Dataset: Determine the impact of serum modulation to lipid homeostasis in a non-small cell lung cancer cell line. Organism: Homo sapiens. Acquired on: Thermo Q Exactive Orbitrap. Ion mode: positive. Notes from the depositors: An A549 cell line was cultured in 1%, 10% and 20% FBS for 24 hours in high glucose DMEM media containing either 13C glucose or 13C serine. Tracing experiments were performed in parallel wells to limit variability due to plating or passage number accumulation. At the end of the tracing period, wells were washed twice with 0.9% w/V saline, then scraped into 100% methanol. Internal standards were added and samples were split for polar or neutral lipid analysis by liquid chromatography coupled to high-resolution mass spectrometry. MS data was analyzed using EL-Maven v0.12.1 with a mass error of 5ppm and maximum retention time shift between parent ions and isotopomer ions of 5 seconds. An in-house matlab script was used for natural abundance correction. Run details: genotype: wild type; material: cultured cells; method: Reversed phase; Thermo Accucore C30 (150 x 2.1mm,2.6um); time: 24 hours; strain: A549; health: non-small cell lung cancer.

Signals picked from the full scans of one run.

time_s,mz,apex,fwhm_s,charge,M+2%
1422,903.742,1.9e5,13,-,-
1422,895.815,1.4e5,16,-,-
1422,897.822,1.1e5,9,-,-
1422,541.291,1.1e5,13,-,-
1423,929.757,4.2e5,8,-,-
1423,889.795,4.0e5,27,1,-
1423,948.740,3.4e5,7,1,49
1423,1165.824,3.0e5,7,2,-
1423,945.729,1.5e5,7,-,-
1423,512.416,1.2e5,165,-,-
1423,893.809,1.1e5,7,-,-
1423,496.275,1.1e5,220,-,-
1423,714.601,1.1e5,5,-,-
1423,936.779,2.7e5,7,1,106
1423,944.867,1.7e5,8,-,-
1423,968.837,1.6e5,10,-,-
1423,944.805,1.4e5,6,-,-
1424,940.791,3.0e5,6,1,71
1424,1035.877,1.1e5,6,-,-
1424,590.228,1.1e5,71,-,-
1425,965.826,6.6e5,8,1,-
1425,872.769,5.3e5,7,1,-
1425,879.741,3.5e5,17,1,-
1425,923.868,1.3e5,4,-,-
1425,919.855,3.6e5,6,1,72
1425,912.771,2.1e5,10,1,86
1425,962.817,1.9e5,7,1,61
1425,956.806,1.8e5,5,1,-
1425,910.764,1.7e5,9,1,-
1425,394.196,1.3e5,40,-,-
1425,1350.371,1.2e5,16,-,-
1425,778.229,1.2e5,31,-,-
1426,915.842,7.5e5,7,1,74
1426,882.750,8.7e5,16,1,-
1426,898.724,2.2e5,16,1,-
1426,916.785,1.3e5,6,-,-
1426,887.766,1.2e5,3,-,-
1426,922.725,1.2e5,9,-,-
1427,860.749,4.5e5,11,1,-
1427,578.512,3.9e5,9,-,-
